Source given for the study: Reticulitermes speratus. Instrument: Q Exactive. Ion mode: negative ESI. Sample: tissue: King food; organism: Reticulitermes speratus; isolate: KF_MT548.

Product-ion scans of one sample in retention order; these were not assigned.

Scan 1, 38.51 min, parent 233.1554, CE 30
233.155 999, 166.968 9, 165.019 10, 154.145 8, 148.951 14, 116.919 11, 101.924 22, 100.925 9

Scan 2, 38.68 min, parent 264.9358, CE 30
113.988 26, 112.985 999, 96.959 33, 88.877 18, 72.929 18, 61.987 24

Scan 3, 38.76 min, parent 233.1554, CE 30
233.155 999, 201.031 10, 151.128 10, 148.951 12, 101.924 17, 100.925 10

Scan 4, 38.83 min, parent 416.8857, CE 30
180.973 54, 168.930 40, 131.168 43, 116.928 52, 112.985 999, 61.987 41, 52.900 33

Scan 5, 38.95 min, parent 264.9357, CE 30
112.985 999, 96.959 46, 96.908 20, 89.907 20, 76.904 18, 61.987 24

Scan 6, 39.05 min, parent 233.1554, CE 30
233.155 999, 148.952 19, 116.920 13, 101.923 18, 96.959 12

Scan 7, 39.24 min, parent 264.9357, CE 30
112.985 999, 96.959 44, 91.577 83, 71.326 17, 67.531 16, 61.987 29, 60.337 19, 57.466 17
56.611 16

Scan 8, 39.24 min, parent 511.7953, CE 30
408.473 528, 391.459 360, 317.362 427, 302.766 365, 268.091 353, 190.929 479, 167.167 375, 146.938 999
138.025 364, 53.007 282

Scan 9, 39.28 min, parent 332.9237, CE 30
302.871 35, 195.020 37, 190.246 34, 180.973 32, 160.080 31, 124.994 32, 112.985 999, 106.060 34
103.920 31, 61.988 39

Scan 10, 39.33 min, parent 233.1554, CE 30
233.155 999, 148.951 10, 116.920 12, 101.924 17, 100.925 19, 85.929 9

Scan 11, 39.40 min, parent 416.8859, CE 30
196.017 38, 180.973 87, 170.974 33, 129.975 62, 112.985 999, 61.987 50, 54.939 29

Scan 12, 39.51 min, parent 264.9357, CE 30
128.068 20, 113.988 33, 112.985 999, 96.959 26, 61.987 25

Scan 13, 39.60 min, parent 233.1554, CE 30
233.155 999, 188.941 10, 118.926 9, 117.927 12, 101.924 15, 100.925 13, 96.958 12, 94.918 8
68.025 8, 57.066 8

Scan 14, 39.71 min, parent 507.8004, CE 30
443.921 499, 414.117 500, 413.886 450, 310.051 468, 286.283 508, 165.089 522, 102.956 999

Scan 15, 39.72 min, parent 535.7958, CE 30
381.355 557, 319.360 608, 245.823 495, 112.985 999, 56.082 472

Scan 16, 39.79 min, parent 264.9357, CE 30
160.116 24, 133.871 18, 129.974 22, 112.985 999, 96.959 26, 92.969 16, 61.987 33, 60.968 19

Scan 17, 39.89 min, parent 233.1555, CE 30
233.155 999, 165.019 12, 113.017 9, 104.046 10, 101.923 21, 100.925 13, 59.054 9

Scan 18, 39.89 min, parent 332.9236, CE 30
180.973 55, 136.909 39, 112.985 999, 96.091 24, 72.941 23, 69.066 20

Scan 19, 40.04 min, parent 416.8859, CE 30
312.231 36, 205.054 38, 180.972 78, 147.921 34, 129.975 46, 125.149 36, 113.988 41, 112.985 999
97.882 33, 72.950 35, 61.987 36, 60.896 31, 55.995 29

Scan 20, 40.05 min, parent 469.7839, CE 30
455.210 393, 371.321 351, 226.140 353, 164.851 318, 112.984 999

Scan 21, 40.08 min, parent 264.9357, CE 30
159.095 16, 112.985 999, 96.959 37, 61.987 17

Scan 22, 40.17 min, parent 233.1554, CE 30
233.155 999, 194.956 9, 145.923 10, 121.950 13, 116.920 17, 115.920 20, 101.924 14, 100.953 9
100.924 23, 80.058 9, 68.920 9, 52.057 7

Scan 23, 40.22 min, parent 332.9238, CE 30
309.930 33, 180.972 47, 153.856 35, 129.974 31, 113.988 29, 112.985 999, 61.987 27

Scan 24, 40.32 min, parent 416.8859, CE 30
353.179 42, 338.402 33, 271.201 32, 180.973 100, 155.979 35, 136.909 40, 135.109 32, 112.985 999
79.933 26, 67.950 29, 61.987 53

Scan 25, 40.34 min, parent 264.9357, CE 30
112.985 999, 104.070 19, 96.959 25, 88.922 19, 86.007 18, 84.072 16, 77.925 18, 74.933 19
63.949 19, 61.987 23

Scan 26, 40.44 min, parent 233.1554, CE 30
233.155 999, 148.952 11, 101.924 17, 100.925 10, 64.942 8, 58.937 8

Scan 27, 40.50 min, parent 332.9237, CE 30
305.088 32, 288.201 30, 180.972 48, 161.918 30, 136.909 35, 113.988 40, 112.985 999

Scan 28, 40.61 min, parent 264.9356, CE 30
259.180 22, 180.974 24, 113.988 27, 112.985 999, 102.953 17, 96.959 35, 68.102 14, 61.987 34

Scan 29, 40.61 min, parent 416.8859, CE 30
216.247 47, 180.973 77, 129.974 42, 112.985 999, 97.859 34, 96.050 39, 72.997 29, 61.987 29

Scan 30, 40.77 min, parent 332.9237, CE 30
252.007 32, 199.153 33, 180.974 42, 112.985 999, 100.138 31, 62.905 25, 60.985 29

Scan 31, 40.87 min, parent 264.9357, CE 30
113.988 24, 112.985 999, 96.959 39, 66.050 19, 61.987 19, 54.906 14

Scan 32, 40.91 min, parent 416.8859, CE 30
292.783 43, 248.852 38, 207.875 38, 188.058 39, 180.972 67, 129.975 40, 112.985 999, 68.902 34

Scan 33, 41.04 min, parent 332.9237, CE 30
258.045 34, 123.117 27, 121.025 28, 113.988 26, 112.985 999, 93.986 24, 85.075 26, 61.987 26
54.976 20, 51.077 18

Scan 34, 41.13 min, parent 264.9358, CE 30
152.416 20, 117.273 20, 112.985 999, 104.570 19, 96.959 46, 91.576 52, 84.148 19, 83.205 18
61.987 23, 58.263 18, 53.643 15

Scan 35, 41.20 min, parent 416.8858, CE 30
355.989 36, 318.754 44, 269.109 34, 248.963 63, 188.011 31, 180.973 64, 129.975 57, 113.989 42
112.985 999

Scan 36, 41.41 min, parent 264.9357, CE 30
173.074 18, 142.154 16, 113.988 17, 112.985 999, 96.959 29, 63.083 14, 61.987 28

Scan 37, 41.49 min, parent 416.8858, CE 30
362.089 32, 284.921 26, 180.973 51, 129.975 36, 113.988 27, 112.985 999, 63.889 26

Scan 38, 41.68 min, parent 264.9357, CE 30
199.085 20, 196.247 15, 112.985 999, 96.958 27, 90.019 19, 61.987 31

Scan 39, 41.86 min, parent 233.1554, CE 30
233.155 999, 144.942 10, 116.920 11, 101.924 18, 100.924 10, 77.106 9, 74.953 9

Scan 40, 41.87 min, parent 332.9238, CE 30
253.194 29, 180.976 30, 136.909 40, 136.137 29, 112.985 999, 100.950 32, 65.016 28, 61.988 27

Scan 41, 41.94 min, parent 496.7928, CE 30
489.409 788, 460.441 719, 150.131 626, 146.938 999, 89.924 618, 57.940 498

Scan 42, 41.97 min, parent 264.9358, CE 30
112.985 999, 96.959 30, 70.902 28, 61.988 25

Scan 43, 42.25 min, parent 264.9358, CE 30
202.866 16, 128.959 21, 113.988 15, 112.985 999, 96.959 22, 91.121 15, 63.069 14, 61.987 29

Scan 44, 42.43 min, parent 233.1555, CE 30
233.155 999, 196.014 10, 165.018 11, 148.952 11, 101.923 15, 99.924 9

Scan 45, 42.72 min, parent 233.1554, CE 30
233.155 999, 165.019 11, 148.951 12, 116.920 17, 101.924 12, 100.925 13

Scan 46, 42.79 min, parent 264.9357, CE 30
129.010 16, 113.988 37, 112.985 999, 96.960 21, 76.960 15, 76.001 16, 61.987 21, 61.913 14

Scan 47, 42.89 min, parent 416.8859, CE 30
405.299 44, 180.973 94, 136.909 53, 129.974 36, 112.985 999, 101.093 35

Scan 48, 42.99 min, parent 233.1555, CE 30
233.155 999, 214.233 11, 148.952 12, 140.014 12, 115.920 9, 101.924 19, 58.068 8

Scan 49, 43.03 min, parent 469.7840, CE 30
319.444 415, 123.379 446, 119.511 438, 112.985 999, 91.577 815, 69.962 315, 54.084 377

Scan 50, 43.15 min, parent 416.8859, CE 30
393.866 34, 180.973 73, 159.815 37, 112.985 999, 61.987 31, 57.019 33

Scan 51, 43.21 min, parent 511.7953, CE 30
298.280 944, 281.759 953, 113.145 939, 57.055 999, 55.945 805

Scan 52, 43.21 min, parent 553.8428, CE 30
483.616 294, 418.937 311, 112.985 486, 91.574 999, 78.566 202, 72.657 186, 55.119 170, 54.347 211
50.011 157

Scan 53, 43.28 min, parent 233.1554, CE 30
233.155 999, 188.942 11, 101.924 14, 100.924 11, 92.016 8, 90.037 9, 83.095 9

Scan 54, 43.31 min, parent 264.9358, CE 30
236.011 16, 175.044 15, 112.985 999, 96.959 33, 61.987 19

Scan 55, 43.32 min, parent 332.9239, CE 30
180.973 47, 113.988 37, 112.985 999, 72.975 23, 57.948 25

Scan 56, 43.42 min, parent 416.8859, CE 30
397.982 34, 190.236 34, 180.973 81, 138.954 38, 129.975 45, 113.988 43, 112.985 999, 55.972 28

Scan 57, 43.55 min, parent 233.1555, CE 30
233.155 999, 148.951 12, 144.924 10, 104.096 8, 104.073 9, 101.924 15, 99.925 15, 72.938 9

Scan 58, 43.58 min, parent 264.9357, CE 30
234.016 17, 112.985 999, 96.959 37, 96.867 15, 68.941 14, 61.987 33

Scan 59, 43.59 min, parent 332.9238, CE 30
292.871 30, 290.053 30, 180.974 30, 160.193 27, 133.969 25, 112.985 999, 87.105 25, 61.987 35

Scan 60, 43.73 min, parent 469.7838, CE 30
419.157 450, 368.375 494, 363.329 562, 285.342 477, 155.885 435, 136.154 524, 112.985 999, 111.873 398

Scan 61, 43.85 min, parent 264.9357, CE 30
127.989 15, 113.988 23, 112.985 999, 96.959 39, 72.982 16, 61.987 28

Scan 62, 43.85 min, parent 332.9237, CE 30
240.466 30, 187.705 31, 185.566 27, 180.973 52, 129.300 27, 112.985 999, 91.576 70, 88.276 29
82.886 23, 75.136 22, 58.407 22, 55.717 21

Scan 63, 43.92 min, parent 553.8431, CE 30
469.041 654, 442.659 609, 112.984 999, 101.999 430, 69.996 466

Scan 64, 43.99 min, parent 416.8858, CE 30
385.628 42, 180.973 104, 172.231 57, 134.610 41, 129.975 63, 112.985 999, 110.341 39, 106.555 44
99.578 39, 91.625 41, 91.578 105, 91.572 80

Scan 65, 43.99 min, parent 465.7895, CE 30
446.889 466, 417.149 365, 314.180 389, 138.068 363, 129.975 999, 128.959 650, 73.050 297, 61.987 492

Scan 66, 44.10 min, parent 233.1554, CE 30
233.155 999, 148.952 13, 116.920 11, 100.924 16, 94.062 9

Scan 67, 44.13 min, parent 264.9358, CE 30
189.075 18, 156.079 21, 112.985 999, 110.987 25, 109.116 18, 96.959 32, 61.987 27

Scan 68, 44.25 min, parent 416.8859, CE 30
180.973 103, 129.975 60, 112.985 999, 84.975 35, 59.974 32

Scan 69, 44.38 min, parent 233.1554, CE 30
233.155 999, 148.951 15, 121.028 10, 115.920 11

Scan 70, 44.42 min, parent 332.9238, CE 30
319.167 34, 291.807 33, 180.973 34, 112.985 999, 73.940 28, 61.088 23, 59.925 30, 58.072 26

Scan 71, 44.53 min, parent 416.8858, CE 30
251.836 31, 180.973 55, 168.801 29, 129.975 33, 112.985 999, 66.977 25, 61.987 38

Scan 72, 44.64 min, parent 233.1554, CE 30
233.155 999, 148.952 10, 128.014 9, 101.924 16, 100.925 17

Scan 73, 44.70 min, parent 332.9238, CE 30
221.753 29, 180.973 50, 112.985 999, 103.919 39

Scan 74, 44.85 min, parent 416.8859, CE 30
282.979 41, 194.796 43, 190.885 51, 180.973 54, 180.900 48, 144.088 43, 129.974 50, 115.920 50
112.985 999

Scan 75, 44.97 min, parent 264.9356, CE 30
169.182 21, 112.985 999, 96.959 35, 69.915 15, 61.987 30, 54.049 16

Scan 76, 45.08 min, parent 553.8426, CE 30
485.074 586, 400.113 473, 303.217 488, 283.978 581, 188.869 497, 112.985 999, 57.027 372, 52.951 370

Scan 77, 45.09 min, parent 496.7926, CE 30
188.860 571, 154.984 643, 146.937 999, 98.039 500, 93.008 569, 85.076 445, 62.057 419

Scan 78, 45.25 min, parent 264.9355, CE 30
147.181 22, 113.988 19, 112.985 999, 96.959 17, 61.987 25

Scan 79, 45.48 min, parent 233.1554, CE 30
233.155 999, 188.942 11, 148.952 15, 124.924 9, 111.875 9, 100.924 9, 67.055 8, 61.987 11

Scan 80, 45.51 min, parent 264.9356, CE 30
195.173 23, 113.989 25, 112.985 999, 96.959 29, 63.007 21, 61.987 28

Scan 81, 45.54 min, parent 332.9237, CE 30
265.202 40, 240.804 39, 219.188 48, 180.973 54, 142.951 40, 115.035 34, 112.985 999, 99.037 34
61.987 28

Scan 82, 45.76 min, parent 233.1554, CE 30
233.155 999, 148.952 14, 121.029 12, 116.920 11, 100.925 12, 99.925 16, 78.013 8

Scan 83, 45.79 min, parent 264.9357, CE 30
177.177 18, 112.985 999, 96.959 37, 61.987 26

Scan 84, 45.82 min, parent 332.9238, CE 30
180.973 53, 140.256 30, 134.508 29, 127.515 27, 113.988 42, 112.985 999, 91.577 73, 91.572 44
69.358 28, 66.647 26

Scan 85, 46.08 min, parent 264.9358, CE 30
173.980 27, 112.985 999, 100.024 24, 96.959 28, 61.987 36

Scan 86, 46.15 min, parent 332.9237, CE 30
281.144 44, 205.095 43, 195.997 37, 122.998 43, 112.985 999, 64.945 34

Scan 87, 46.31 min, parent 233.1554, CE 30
233.155 999, 165.019 11, 148.952 14, 116.920 19, 115.920 14, 103.070 9, 101.924 13

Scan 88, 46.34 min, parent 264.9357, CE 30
129.975 27, 113.988 25, 112.985 999, 96.959 30, 61.987 30, 51.954 21

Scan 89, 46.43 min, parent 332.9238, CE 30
165.284 42, 153.274 42, 133.881 41, 112.985 999, 91.573 82, 65.698 43, 59.504 27, 58.167 33
52.193 30, 52.078 27

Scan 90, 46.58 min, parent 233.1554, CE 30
233.155 999, 195.865 8, 171.801 9, 148.952 10, 120.998 10, 116.920 15, 101.923 12, 100.925 10
99.924 10

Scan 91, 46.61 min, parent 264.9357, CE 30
113.988 34, 112.985 999, 96.959 22, 85.112 18, 61.987 28
